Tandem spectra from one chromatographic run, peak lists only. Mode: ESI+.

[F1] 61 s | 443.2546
59.064;20.9 / 119.086;8.1 / 147.116;2.8 / 263.127;23.4 / 264.133;22.6 / 338.998;2.9 / 382.986;3.1 / 397.208;4.7 / 398.204;35.9 / 443.257;100.0

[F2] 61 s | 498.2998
100.114;100.0 / 102.129;23.4 / 119.089;18.1 / 265.131;37.6 / 372.967;30.4 / 399.217;50.6 / 399.252;44.0 / 425.110;59.2 / 438.187;19.2 / 481.180;78.8

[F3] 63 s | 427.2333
59.063;24.0 / 88.112;1.6 / 119.089;4.4 / 133.069;1.0 / 367.017;1.7 / 367.138;2.5 / 367.160;4.1 / 395.185;3.4 / 427.234;100.0

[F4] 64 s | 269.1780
80.975;6.6 / 82.977;4.2 / 98.984;91.9 / 100.988;100.0 / 155.048;7.4 / 156.050;9.9 / 157.051;24.1 / 212.116;8.8 / 213.113;23.1 / 269.179;45.5

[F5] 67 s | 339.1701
98.977;22.9 / 129.063;25.4 / 158.996;56.9 / 227.047;30.8 / 256.966;12.9 / 279.040;28.9 / 279.226;15.4 / 283.106;100.0 / 321.207;31.0 / 339.173;12.7

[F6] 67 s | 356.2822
88.113;84.7 / 89.116;49.3 / 145.100;20.3 / 171.116;19.6 / 189.126;17.5 / 227.046;64.1 / 283.111;84.7 / 339.174;100.0 / 339.249;13.9 / 356.286;60.2

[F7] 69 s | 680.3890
98.983;4.6 / 155.046;12.6 / 211.108;23.0 / 263.126;13.6 / 267.172;100.0 / 284.196;10.8 / 397.201;41.8 / 414.231;7.9 / 620.193;8.1 / 680.392;29.3

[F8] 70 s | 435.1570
117.012;1.7 / 119.089;3.0 / 165.029;3.0 / 183.035;4.7 / 228.996;2.9 / 393.224;3.1 / 418.159;4.0 / 418.226;2.4 / 419.093;2.4 / 435.158;100.0

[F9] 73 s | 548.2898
100.112;9.2 / 117.014;2.8 / 184.072;24.7 / 243.018;15.6 / 417.161;3.8 / 449.184;100.0 / 487.230;3.8 / 505.232;14.7 / 531.176;4.9 / 548.285;82.7

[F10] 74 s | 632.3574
100.114;5.4 / 498.143;5.9 / 533.247;8.1 / 542.137;5.9 / 544.338;5.5 / 545.342;10.3 / 570.155;7.7 / 570.181;4.9 / 614.165;15.9 / 632.359;100.0

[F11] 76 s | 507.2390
59.064;19.9 / 447.157;6.9 / 507.238;100.0

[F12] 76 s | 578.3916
104.108;2.0 / 184.074;12.5 / 502.330;6.3 / 520.340;100.0 / 578.391;13.7

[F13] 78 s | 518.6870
88.113;47.2 / 100.113;69.9 / 184.074;78.0 / 283.250;28.2 / 323.279;30.1 / 415.215;68.3 / 455.180;41.7 / 459.231;47.9 / 500.362;100.0 / 501.417;37.5

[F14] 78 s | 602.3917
104.108;2.8 / 184.073;10.7 / 526.333;6.1 / 544.340;100.0 / 602.394;13.1

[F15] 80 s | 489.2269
59.064;25.6 / 105.070;3.2 / 119.083;2.7 / 133.065;4.5 / 249.112;2.9 / 250.114;3.1 / 416.225;4.3 / 426.363;4.0 / 472.278;5.6 / 489.227;100.0

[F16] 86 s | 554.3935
184.072;47.9 / 478.328;3.9 / 496.340;100.0 / 554.391;16.8

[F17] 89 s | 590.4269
133.085;3.4 / 177.112;2.3 / 247.207;3.4 / 291.231;6.6 / 447.252;2.8 / 491.232;2.0 / 531.250;2.8 / 573.396;22.3 / 573.433;2.5 / 590.427;100.0

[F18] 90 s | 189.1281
77.041;12.9 / 79.056;5.2 / 103.057;4.5 / 105.069;26.5 / 133.064;74.3 / 173.113;3.9 / 189.130;100.0

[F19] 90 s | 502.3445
104.106;2.5 / 247.204;1.7 / 313.272;4.2 / 319.282;2.5 / 359.210;3.4 / 399.255;3.2 / 443.275;28.9 / 485.294;1.8 / 485.349;13.9 / 502.349;100.0

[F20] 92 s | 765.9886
104.109;2.6 / 313.275;2.4 / 459.246;24.2 / 518.321;100.0 / 765.987;26.5

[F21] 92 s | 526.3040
104.105;9.9 / 133.085;8.0 / 185.078;7.6 / 327.196;20.2 / 341.195;10.3 / 385.270;8.2 / 518.298;6.3 / 518.320;25.4 / 518.354;12.7 / 526.298;100.0

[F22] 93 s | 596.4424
104.108;4.3 / 184.073;18.8 / 185.081;2.3 / 419.185;3.1 / 478.259;5.5 / 478.328;8.3 / 479.335;5.6 / 496.339;77.1 / 497.342;100.0 / 534.283;25.9

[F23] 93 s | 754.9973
104.109;3.8 / 184.075;6.1 / 459.248;24.2 / 478.331;7.0 / 496.339;81.2 / 518.322;100.0 / 599.445;2.3 / 754.991;37.3

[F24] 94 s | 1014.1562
104.108;2.9 / 459.249;26.9 / 460.251;3.4 / 510.362;2.3 / 518.322;100.0 / 519.326;22.2 / 1014.156;73.3

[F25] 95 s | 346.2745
98.986;27.8 / 174.991;8.9 / 176.991;4.9 / 183.125;2.6 / 250.998;5.8 / 252.999;29.7 / 329.002;42.2 / 329.084;5.3 / 329.235;2.7 / 346.277;100.0

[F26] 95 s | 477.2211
83.053;2.7 / 117.010;7.4 / 147.022;5.4 / 165.031;16.5 / 183.039;19.3 / 229.002;64.5 / 379.107;24.5 / 417.160;2.2 / 435.169;100.0 / 477.217;69.3

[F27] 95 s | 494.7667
88.118;15.0 / 184.068;68.9 / 184.077;32.5 / 229.003;48.4 / 435.146;100.0 / 435.172;66.6 / 477.299;52.3 / 478.297;69.9 / 478.331;69.9

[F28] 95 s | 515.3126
104.108;7.5 / 162.947;2.8 / 313.275;4.2 / 419.259;2.6 / 431.186;3.0 / 475.214;2.4 / 478.262;3.4 / 478.329;12.4 / 485.771;6.2 / 515.312;100.0

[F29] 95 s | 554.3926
104.108;2.7 / 184.074;13.9 / 478.330;8.1 / 496.340;100.0 / 554.392;10.8

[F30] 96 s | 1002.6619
459.250;0.9 / 478.328;1.0 / 496.338;11.3 / 518.321;6.1 / 599.438;0.8 / 754.994;1.1 / 991.672;36.3 / 992.680;0.7 / 1002.656;100.0

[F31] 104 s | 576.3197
100.113;11.2 / 165.032;4.3 / 183.041;10.8 / 229.002;32.7 / 379.103;11.6 / 435.169;97.8 / 477.218;90.1 / 518.311;3.4 / 559.288;4.5 / 576.323;100.0

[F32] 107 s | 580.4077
104.107;2.2 / 184.073;11.8 / 504.345;6.8 / 522.355;100.0 / 580.408;13.0

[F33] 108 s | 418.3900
55.058;3.4 / 83.089;3.5 / 88.113;5.0 / 100.113;78.2 / 119.089;4.3 / 289.142;3.4 / 345.202;10.5 / 345.223;3.7 / 377.164;9.0 / 418.386;100.0

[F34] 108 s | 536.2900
165.031;4.8 / 183.043;10.1 / 229.004;31.4 / 379.109;10.0 / 435.169;100.0 / 491.232;34.4 / 501.396;5.2 / 519.255;3.3 / 519.405;6.4 / 536.289;23.0

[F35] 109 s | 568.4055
184.074;29.4 / 492.343;4.4 / 509.272;3.3 / 510.357;100.0 / 568.412;15.0

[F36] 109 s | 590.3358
100.113;6.2 / 183.041;6.7 / 229.003;22.1 / 379.107;6.6 / 435.171;100.0 / 491.235;25.4 / 590.337;74.2

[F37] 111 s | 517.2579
100.114;7.7 / 104.112;7.9 / 105.071;11.9 / 119.084;100.0 / 133.062;19.0 / 383.174;15.1 / 414.271;15.7 / 457.160;20.7 / 458.294;55.3 / 502.335;17.3

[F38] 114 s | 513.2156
457.151;100.0 / 513.213;32.1

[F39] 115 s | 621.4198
184.073;16.9 / 213.053;12.0 / 259.012;23.2 / 465.181;54.1 / 466.185;100.0 / 522.234;7.2 / 522.253;9.8 / 522.354;73.2 / 534.298;9.1 / 561.310;7.6

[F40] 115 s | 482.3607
89.061;4.9 / 104.108;8.6 / 125.000;1.7 / 133.086;8.2 / 177.112;4.3 / 184.073;4.4 / 283.053;1.2 / 283.176;38.0 / 465.380;10.9 / 482.366;100.0

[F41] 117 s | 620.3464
100.112;3.0 / 184.074;4.4 / 195.042;2.0 / 213.052;6.9 / 259.014;15.4 / 409.117;3.4 / 465.179;84.4 / 521.243;12.7 / 560.297;3.3 / 620.349;100.0

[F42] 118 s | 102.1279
58.068;9.4 / 60.048;72.2 / 60.084;15.5 / 72.082;2.3 / 74.099;7.0 / 102.130;100.0

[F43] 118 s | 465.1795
113.001;5.1 / 147.021;7.2 / 195.045;11.6 / 213.051;27.7 / 259.013;44.7 / 282.062;6.1 / 283.054;6.1 / 409.112;4.4 / 448.246;4.1 / 465.181;100.0

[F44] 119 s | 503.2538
83.052;3.2 / 133.064;4.4 / 175.017;4.7 / 227.045;7.2 / 229.009;2.4 / 257.055;7.0 / 283.111;2.7 / 313.120;34.5 / 447.192;46.7 / 503.252;100.0

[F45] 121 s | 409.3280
85.102;9.1 / 149.019;11.4 / 151.073;13.5 / 165.088;8.3 / 179.105;11.9 / 265.179;9.1 / 293.205;12.8 / 391.323;7.4 / 392.282;7.4 / 409.329;100.0

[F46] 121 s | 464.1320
171.136;76.5 / 175.016;49.2 / 224.067;87.5 / 281.048;75.7 / 292.298;100.0 / 298.082;82.6 / 372.104;51.3 / 411.324;48.5 / 447.227;70.6 / 464.127;57.3

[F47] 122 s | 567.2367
59.063;16.9 / 259.010;1.5 / 465.187;3.0 / 466.184;5.0 / 466.208;1.0 / 485.125;4.1 / 523.203;3.2 / 526.238;8.4 / 567.237;100.0

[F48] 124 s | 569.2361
184.075;2.0 / 223.051;2.0 / 453.102;0.9 / 453.123;3.7 / 455.140;1.4 / 509.182;11.2 / 510.346;0.9 / 511.202;1.2 / 511.220;0.9 / 569.228;100.0

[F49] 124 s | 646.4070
100.110;8.8 / 115.085;12.2 / 115.125;9.5 / 116.104;11.4 / 116.142;100.0 / 184.074;13.7 / 531.282;40.6 / 547.297;20.6 / 586.284;30.5 / 587.190;29.0

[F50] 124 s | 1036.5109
119.085;4.0 / 307.118;2.2 / 397.201;6.3 / 411.180;3.7 / 506.358;2.3 / 531.274;100.0 / 548.300;39.5 / 1036.507;25.7

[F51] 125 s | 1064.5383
531.274;20.1 / 576.329;100.0 / 1064.533;12.9

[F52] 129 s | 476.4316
100.113;18.1 / 295.195;44.6 / 296.198;100.0 / 355.215;7.9 / 355.247;2.7 / 356.221;31.2 / 356.266;2.2 / 416.273;8.3 / 459.275;2.3 / 476.433;73.0

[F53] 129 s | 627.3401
59.066;3.8 / 97.077;38.7 / 139.120;12.4 / 296.222;3.2 / 567.290;4.4 / 569.235;8.8 / 597.364;7.6 / 610.234;9.2 / 610.274;6.9 / 627.335;100.0

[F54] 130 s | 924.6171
195.121;22.8 / 377.328;52.4 / 394.352;100.0 / 487.292;10.3 / 546.357;16.8 / 668.176;3.4 / 847.620;3.9 / 864.503;3.9 / 864.544;3.9 / 864.599;10.3

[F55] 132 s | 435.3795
59.063;20.2 / 165.029;11.2 / 183.045;21.2 / 229.006;50.1 / 377.190;22.9 / 379.103;17.0 / 399.326;12.2 / 417.331;16.1 / 417.346;12.5 / 435.376;100.0

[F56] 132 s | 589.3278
59.064;14.4 / 531.276;1.0 / 587.448;0.9 / 589.328;100.0

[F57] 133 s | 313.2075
91.055;53.0 / 121.024;2.0 / 149.022;75.0 / 205.088;20.6 / 277.231;2.3 / 294.246;3.9 / 295.195;100.0

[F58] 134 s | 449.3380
59.063;100.0 / 67.059;3.4 / 159.118;5.2 / 366.209;15.8 / 389.355;4.1 / 391.363;4.1 / 413.348;16.8 / 431.351;45.0

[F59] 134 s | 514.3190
100.114;13.4 / 119.086;6.9 / 415.210;6.1 / 415.236;3.6 / 451.404;2.7 / 454.184;8.6 / 461.392;8.3 / 479.410;2.1 / 497.417;10.1 / 514.318;100.0

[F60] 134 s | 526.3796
104.108;1.2 / 125.001;1.4 / 184.073;23.7 / 185.076;10.3 / 186.077;7.3 / 327.203;1.4 / 508.370;5.4 / 509.187;3.7 / 509.407;1.0 / 526.378;100.0

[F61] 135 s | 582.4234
184.074;18.0 / 506.363;4.8 / 524.373;100.0 / 582.427;14.8

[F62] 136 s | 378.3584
88.115;3.9 / 100.114;12.7 / 151.095;12.4 / 201.047;6.7 / 256.966;12.3 / 257.961;5.9 / 279.094;71.1 / 337.181;4.8 / 343.200;3.9 / 378.360;100.0

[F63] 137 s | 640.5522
279.234;6.9 / 435.348;3.9 / 524.374;3.7 / 525.371;3.8 / 559.476;6.4 / 577.487;16.1 / 580.294;2.8 / 595.492;7.2 / 623.317;4.6 / 640.551;100.0

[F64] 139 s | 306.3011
57.071;2.1 / 57.076;3.2 / 85.103;2.2 / 88.113;5.9 / 89.061;31.8 / 107.071;100.0 / 219.175;10.0 / 271.113;2.4 / 289.276;71.1 / 306.303;29.8

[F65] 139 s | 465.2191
119.085;9.3 / 220.125;50.9 / 223.149;30.8 / 225.068;11.4 / 235.147;100.0 / 237.161;19.0 / 251.139;8.0 / 281.106;23.2 / 331.147;93.8 / 465.224;16.1

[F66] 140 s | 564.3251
100.113;4.3 / 104.110;4.6 / 220.124;6.7 / 235.147;27.7 / 237.164;7.9 / 331.145;37.5 / 465.215;14.7 / 505.229;3.9 / 505.272;3.9 / 564.325;100.0

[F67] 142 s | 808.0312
104.109;2.5 / 487.282;21.8 / 538.387;2.3 / 546.355;100.0 / 808.039;22.3

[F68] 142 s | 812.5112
104.108;3.2 / 184.072;5.4 / 506.362;4.3 / 524.371;22.0 / 530.368;4.8 / 530.392;9.7 / 546.351;2.8 / 577.295;6.2 / 713.279;4.6 / 812.518;100.0

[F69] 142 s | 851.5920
465.237;11.3 / 466.234;5.0 / 487.288;10.9 / 488.291;5.4 / 524.379;9.7 / 546.356;33.3 / 547.353;27.4 / 568.333;4.2 / 569.360;3.1 / 851.593;100.0

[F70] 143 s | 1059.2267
524.372;4.4 / 525.375;1.1 / 538.386;0.7 / 546.359;2.8 / 547.355;1.1 / 1047.730;16.9 / 1048.734;14.2 / 1059.224;100.0

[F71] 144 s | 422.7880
112.991;7.0 / 118.920;4.3 / 162.947;7.4 / 184.072;25.1 / 192.958;7.8 / 240.100;13.5 / 296.058;8.1 / 321.209;34.7 / 323.224;31.1 / 422.789;100.0

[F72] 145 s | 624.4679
59.063;4.8 / 104.108;3.0 / 184.073;11.5 / 506.296;3.1 / 506.363;2.9 / 507.365;4.2 / 524.371;62.7 / 525.377;100.0 / 562.317;15.6 / 624.469;12.4

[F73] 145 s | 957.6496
104.105;5.3 / 487.294;3.7 / 546.352;38.9 / 547.362;17.1 / 616.170;23.1 / 617.185;46.7 / 674.237;10.2 / 675.226;14.6 / 816.524;14.1 / 957.646;100.0

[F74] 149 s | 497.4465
89.061;21.9 / 90.066;6.1 / 133.087;28.1 / 134.090;10.0 / 177.114;14.6 / 178.115;8.8 / 184.074;11.7 / 283.177;98.0 / 284.178;100.0 / 480.404;53.2

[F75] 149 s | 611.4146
279.237;2.9 / 280.232;3.2 / 295.227;2.1 / 454.235;1.7 / 524.369;20.4 / 558.451;3.4 / 558.486;2.9 / 576.474;11.6 / 594.476;4.6 / 611.414;100.0

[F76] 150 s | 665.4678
100.114;30.0 / 116.110;2.8 / 184.077;4.4 / 446.158;7.3 / 469.124;2.5 / 525.184;11.9 / 581.247;16.8 / 637.308;26.6 / 638.321;3.3 / 665.464;100.0

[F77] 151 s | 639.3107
337.026;2.1 / 394.091;2.1 / 395.092;1.5 / 471.125;2.5 / 526.182;6.0 / 527.185;10.9 / 582.247;11.3 / 583.249;46.9 / 622.312;4.9 / 639.312;100.0

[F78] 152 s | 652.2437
184.073;52.7 / 553.329;9.1 / 581.247;84.3 / 635.267;96.5 / 635.293;100.0 / 635.309;29.4 / 637.330;19.6 / 644.328;29.6

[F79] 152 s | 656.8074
525.180;6.8 / 527.185;8.4 / 581.240;35.0 / 582.246;9.0 / 583.248;35.4 / 637.304;89.9 / 639.312;100.0 / 640.313;6.7 / 654.329;12.2 / 656.808;24.5

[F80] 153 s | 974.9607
581.240;14.0 / 582.243;2.1 / 637.304;100.0 / 638.308;9.3 / 639.311;7.6 / 640.314;3.2 / 654.329;18.9 / 659.286;69.6 / 966.444;5.0 / 974.957;73.3

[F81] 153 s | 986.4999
525.178;2.6 / 581.242;12.8 / 637.304;100.0 / 654.333;19.7 / 659.280;4.1 / 682.362;91.1 / 986.498;31.8

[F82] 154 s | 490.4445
55.058;1.9 / 83.088;5.3 / 100.113;45.8 / 149.024;2.4 / 309.217;6.6 / 310.218;11.4 / 369.221;2.1 / 370.236;4.6 / 473.290;3.8 / 490.446;100.0

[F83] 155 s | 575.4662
279.232;5.9 / 291.234;3.9 / 389.341;5.5 / 403.356;16.1 / 425.344;4.1 / 461.363;10.5 / 515.344;5.6 / 539.442;7.6 / 557.455;55.0 / 575.463;100.0

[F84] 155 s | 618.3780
88.077;15.7 / 88.114;50.6 / 119.087;18.4 / 133.066;6.0 / 263.130;10.4 / 340.257;4.2 / 397.201;12.2 / 411.177;6.5 / 531.274;100.0 / 559.170;7.1

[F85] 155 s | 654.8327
337.024;5.4 / 393.087;5.1 / 469.119;3.0 / 525.180;16.5 / 526.184;3.4 / 581.243;55.2 / 582.247;13.3 / 637.304;100.0 / 638.310;42.3

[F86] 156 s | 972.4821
525.180;2.5 / 581.243;17.4 / 637.304;100.0 / 638.311;2.6 / 654.332;33.3 / 972.482;23.5

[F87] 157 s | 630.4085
100.113;19.8 / 119.086;22.1 / 133.065;5.5 / 235.148;2.3 / 263.128;9.3 / 307.118;4.5 / 397.200;14.0 / 411.180;7.3 / 531.274;100.0

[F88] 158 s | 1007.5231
369.295;27.8 / 370.302;30.1 / 371.299;14.5 / 581.238;12.2 / 637.310;100.0 / 638.313;6.6 / 654.329;17.2 / 724.397;69.2 / 947.510;54.1 / 1007.520;27.9

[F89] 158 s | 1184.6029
119.086;2.5 / 397.201;5.1 / 411.180;3.0 / 531.274;100.0 / 548.299;8.2 / 637.305;16.9 / 654.328;5.9 / 1184.597;47.6

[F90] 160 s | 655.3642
525.182;2.4 / 526.183;6.8 / 581.241;5.9 / 582.247;32.2 / 638.309;100.0

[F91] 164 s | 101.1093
55.058;12.9 / 56.060;11.5 / 59.064;23.6 / 60.047;1.5 / 65.969;0.6 / 83.087;1.6 / 84.090;20.6 / 101.110;100.0

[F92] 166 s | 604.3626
74.098;21.9 / 119.086;4.0 / 133.060;3.1 / 323.284;2.4 / 397.201;2.7 / 463.333;2.9 / 531.277;7.7 / 546.344;4.7 / 559.313;3.2 / 604.362;100.0

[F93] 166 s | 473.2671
59.063;22.4 / 146.102;6.7 / 353.195;4.7 / 413.272;31.4 / 456.260;2.6 / 473.267;100.0

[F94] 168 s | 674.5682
100.113;20.6 / 184.074;5.5 / 377.086;6.9 / 433.153;30.3 / 575.470;4.8 / 614.175;4.0 / 614.398;3.3 / 614.429;5.2 / 616.166;2.1 / 674.570;100.0

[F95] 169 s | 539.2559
107.048;6.4 / 144.057;5.6 / 159.080;37.8 / 175.013;10.0 / 184.072;9.7 / 231.078;13.0 / 253.123;5.5 / 483.188;14.0 / 521.383;9.7 / 539.258;100.0

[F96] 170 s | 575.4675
279.114;4.7 / 335.181;10.5 / 377.090;13.3 / 433.155;70.8 / 433.329;11.9 / 521.436;4.6 / 539.448;6.5 / 557.454;41.9 / 558.446;3.8 / 575.466;100.0

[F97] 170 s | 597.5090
59.063;68.6 / 281.248;42.8 / 299.261;15.8 / 317.266;25.7 / 544.478;25.6 / 561.493;29.3 / 562.487;100.0 / 579.434;13.5 / 579.495;63.5 / 580.499;20.7

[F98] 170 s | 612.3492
74.099;13.0 / 279.231;12.0 / 297.243;13.0 / 315.253;15.5 / 487.055;7.8 / 553.260;6.2 / 559.473;9.2 / 577.487;25.9 / 595.491;36.1 / 612.346;100.0

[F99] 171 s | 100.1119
53.043;4.3 / 55.058;100.0 / 83.088;67.4 / 100.114;68.2

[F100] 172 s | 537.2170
181.009;12.0 / 211.018;37.9 / 215.085;6.8 / 229.030;23.6 / 274.987;11.6 / 309.062;6.4 / 355.081;12.6 / 371.102;13.9 / 477.246;9.0 / 481.159;100.0

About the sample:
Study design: Plasma untargeted metabolomics and lipidomics of scleroderma patients at low or high risk of pulmonary arterial hypertension (PAH) compared with healthy controls. High-risk patients underwent catheterization and were classed as normal, borderline or PAH. Blood was drawn at rest and at peak exercise.
Run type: pooled QC
Method: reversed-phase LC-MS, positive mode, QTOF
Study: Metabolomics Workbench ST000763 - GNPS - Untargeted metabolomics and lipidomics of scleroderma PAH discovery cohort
